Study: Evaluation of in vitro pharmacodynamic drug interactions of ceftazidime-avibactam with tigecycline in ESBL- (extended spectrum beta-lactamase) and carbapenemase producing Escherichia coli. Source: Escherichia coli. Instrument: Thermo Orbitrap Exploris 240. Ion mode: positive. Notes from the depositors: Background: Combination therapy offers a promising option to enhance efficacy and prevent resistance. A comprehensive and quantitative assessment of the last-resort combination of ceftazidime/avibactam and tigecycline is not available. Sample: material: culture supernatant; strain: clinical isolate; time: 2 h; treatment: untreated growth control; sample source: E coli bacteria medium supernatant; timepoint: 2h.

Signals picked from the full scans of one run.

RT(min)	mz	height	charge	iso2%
6.04	543.3130	1.5e6	1	-
6.04	248.1075	1.4e6	-	-
6.04	74.0599	6.6e5	-	-
6.04	706.3788	6.1e5	-	-
6.04	66.2535	5.7e5	-	-
6.06	372.1560	6.1e6	1	5
6.06	511.2869	2.9e6	1	-
6.06	737.2963	1.2e6	1	-
6.06	401.1848	6.0e5	-	-
6.06	709.3789	5.4e5	1	-
6.06	606.3157	5.3e5	-	-
6.07	655.3144	3.2e6	1	-
6.07	135.0274	2.3e6	1	-
6.07	129.1021	9.0e5	-	-
6.07	628.3000	8.5e5	1	-
6.07	72.0794	6.7e5	-	-
6.07	376.1531	6.1e5	-	-
6.09	520.2794	3.9e6	1	-
6.09	532.2794	1.9e6	1	-
6.09	575.3215	1.6e6	1	-
6.09	677.2963	1.5e6	1	-
6.09	611.2884	8.9e5	-	-
6.09	693.2697	6.3e5	-	-
6.09	445.2654	5.8e5	-	-
6.11	378.2021	3.7e6	1	-
6.11	344.1038	3.4e6	1	-
6.11	328.1298	2.1e6	-	-
6.11	138.0548	1.5e6	-	-
6.11	657.3245	1.4e6	1	-
6.11	286.1634	1.2e6	-	-
6.11	87.0262	1.1e6	-	-
6.11	531.2955	1.1e6	-	-
6.11	316.1976	1.0e6	-	-
6.11	157.0969	9.1e5	-	-
6.11	109.0632	7.5e5	-	-
6.11	226.0821	7.2e5	-	-
6.11	424.2188	6.1e5	-	-
6.11	633.2698	5.7e5	1	-
6.11	508.2796	5.7e5	-	-
6.12	591.3164	5.2e6	1	-
6.12	330.2020	4.0e6	1	-
6.12	102.0548	3.5e6	1	-
6.12	150.0621	2.4e6	-	-
6.12	61.0105	2.3e6	-	-
6.12	138.0484	1.8e6	-	-
6.12	251.1137	1.4e6	1	-
6.12	151.0552	1.0e6	-	-
6.12	519.2553	9.5e5	1	-
6.12	150.0830	8.6e5	-	-
6.12	505.2764	8.5e5	1	-
6.12	613.2981	8.4e5	-	-
6.12	134.0310	5.4e5	-	-
6.14	211.1440	2.1e6	1	-
6.14	183.1491	1.5e6	-	-
6.14	667.3768	1.2e6	1	-
6.14	400.1864	1.1e6	-	-
6.14	197.1283	8.5e5	-	-
6.14	663.3705	7.3e5	-	-
6.14	615.3701	6.7e5	-	-
6.15	308.1578	6.0e6	1	-
6.15	593.3261	3.2e6	1	-
6.15	287.1732	2.8e6	-	-
6.15	470.2969	2.7e6	1	-
6.15	151.0575	2.5e6	-	-
6.15	500.3076	1.6e6	-	-
6.15	245.1494	1.1e6	-	-
6.15	320.1966	1.1e6	-	-
6.15	302.2071	8.1e5	-	-
6.15	150.0643	6.4e5	-	-
6.15	728.4176	6.4e5	-	-
6.15	511.2189	6.2e5	-	-
6.15	601.3548	6.1e5	-	-
6.15	609.2998	5.9e5	-	-
6.15	71.5445	5.7e5	-	-
6.15	422.2009	5.6e5	-	-
6.17	491.2500	2.4e6	1	-
6.17	511.3232	1.4e6	1	-
6.18	645.3807	1.8e6	1	-
6.18	352.1865	1.5e6	1	-
6.18	556.3335	1.1e6	-	-
6.18	313.1214	9.9e5	-	-
6.18	203.1322	7.5e5	-	-
6.18	204.1362	6.9e5	-	-
6.18	205.1430	5.4e5	-	-
6.20	443.2497	4.5e6	1	-
6.20	185.1283	9.6e5	-	-
6.20	465.2316	8.3e5	1	-
6.20	481.2054	6.8e5	-	-
6.20	203.1328	6.7e5	-	-
6.20	308.1238	6.2e5	-	-
6.20	203.1440	5.4e5	-	-
6.22	400.2188	2.6e6	-	-
6.22	457.2653	2.2e6	1	-
6.22	60.0555	1.2e6	-	-
6.23	683.3711	7.6e5	1	-
6.23	369.2492	7.5e5	-	-
6.23	412.1838	6.8e5	-	-
6.25	157.1334	2.5e6	-	-
6.25	588.3594	1.1e6	1	-
6.25	733.4330	1.0e6	1	-
6.25	396.2103	6.4e5	-	-
6.26	599.3754	1.1e6	1	-
6.26	433.2765	5.7e5	-	-
6.28	209.1283	2.5e6	1	-
6.28	60.0555	2.3e6	-	-
6.28	586.3632	8.6e5	1	-
6.29	419.2609	1.6e6	1	-
6.29	555.2442	1.3e6	1	-
6.29	473.2824	9.0e5	1	-
6.29	508.2873	8.3e5	-	-
6.29	436.2163	7.2e5	1	-
6.29	227.1520	6.9e5	-	-
6.29	674.3858	6.6e5	-	-
6.29	452.1903	6.5e5	1	-
6.29	399.2235	6.1e5	-	-
6.31	414.2344	3.9e6	1	-
6.31	200.1028	1.3e6	-	-
6.31	74.0598	8.8e5	-	-
6.31	104.0705	8.3e5	-	-
6.32	456.2084	9.6e5	-	-
6.32	431.2496	8.3e5	-	-
6.34	449.2390	5.9e6	1	-
6.34	585.3598	2.5e6	-	-
6.34	216.1359	8.9e5	-	-
6.35	145.1082	5.1e6	1	-
6.35	226.1297	3.8e6	1	-
6.35	582.3239	2.7e6	1	9
6.35	441.2340	2.6e6	1	-
6.35	172.0967	2.2e6	-	-
6.35	215.1442	1.2e6	-	-
6.35	462.2342	1.1e6	-	-
6.35	471.2208	9.8e5	-	-
6.35	487.1948	9.3e5	-	-
6.35	233.1396	7.7e5	-	-
6.35	316.2227	7.2e5	-	-
6.35	554.3177	6.6e5	-	-
6.35	238.1202	5.4e5	-	-
6.37	120.0806	5.1e6	-	-
6.37	719.4174	4.3e6	1	9
6.37	320.1714	4.3e6	1	6
6.37	491.2496	4.0e6	1	-
6.37	243.1337	3.1e6	1	-
6.37	130.0497	2.0e6	-	-
6.37	638.3384	1.2e6	1	-
6.37	191.1177	9.2e5	-	-
6.37	157.0970	7.7e5	-	-
6.37	344.2541	5.4e5	-	-
6.37	194.0810	5.2e5	-	-
6.39	398.1684	5.6e6	1	8
6.39	382.1944	5.2e6	1	-
6.39	574.3439	3.4e6	1	6
6.39	741.3993	1.5e6	1	-
6.39	90.0548	1.1e6	-	-
6.39	215.1321	1.1e6	-	-
6.39	472.2759	9.1e5	-	-
6.39	212.0374	8.9e5	-	-
6.39	217.1428	7.7e5	-	-
6.39	361.2095	7.4e5	-	-
6.39	645.4171	6.3e5	1	-
6.39	225.1233	6.2e5	-	-
6.39	757.3726	5.9e5	1	-
6.40	592.3544	8.7e5	1	-
6.40	288.1915	8.6e5	-	-
6.40	102.0548	6.9e5	-	-
6.40	415.2658	6.2e5	-	-
6.40	233.1972	5.8e5	-	-
6.42	281.1493	4.0e6	1	-
6.42	380.1925	2.9e6	1	-
6.42	74.0599	2.3e6	-	-
6.42	126.0772	1.6e6	-	-
6.42	444.2447	1.2e6	1	-
6.42	315.2215	1.2e6	-	-
6.42	215.1470	7.9e5	-	-
6.42	97.0759	5.8e5	-	-
6.43	187.1439	5.0e6	1	-
6.43	116.0898	2.2e6	-	-
6.43	234.1464	2.0e6	-	-
6.43	74.0586	9.2e5	-	-
6.45	255.1312	3.9e6	1	-
6.45	271.1052	1.5e6	-	-
6.45	366.2021	1.4e6	1	-
6.46	414.1666	6.5e5	-	-
6.48	488.2530	7.5e5	1	-
6.48	397.2553	7.5e5	1	-
6.48	480.3175	5.3e5	-	-
6.48	430.1403	5.2e5	-	-
6.49	346.1969	1.2e6	-	-
6.49	354.1422	8.3e5	-	-
6.51	456.2447	1.5e6	1	-
6.51	317.1896	1.1e6	-	-
6.51	415.2548	6.5e5	-	-
6.52	313.1214	8.3e5	-	-
6.52	387.2597	8.2e5	-	-
6.52	556.3333	8.0e5	-	-
6.52	530.3176	7.6e5	-	-
6.52	419.2497	7.0e5	-	-
6.52	478.2056	6.1e5	-	-
6.54	376.1861	2.4e6	1	-
6.54	521.2711	1.8e6	1	-
6.54	462.2319	1.1e6	1	-
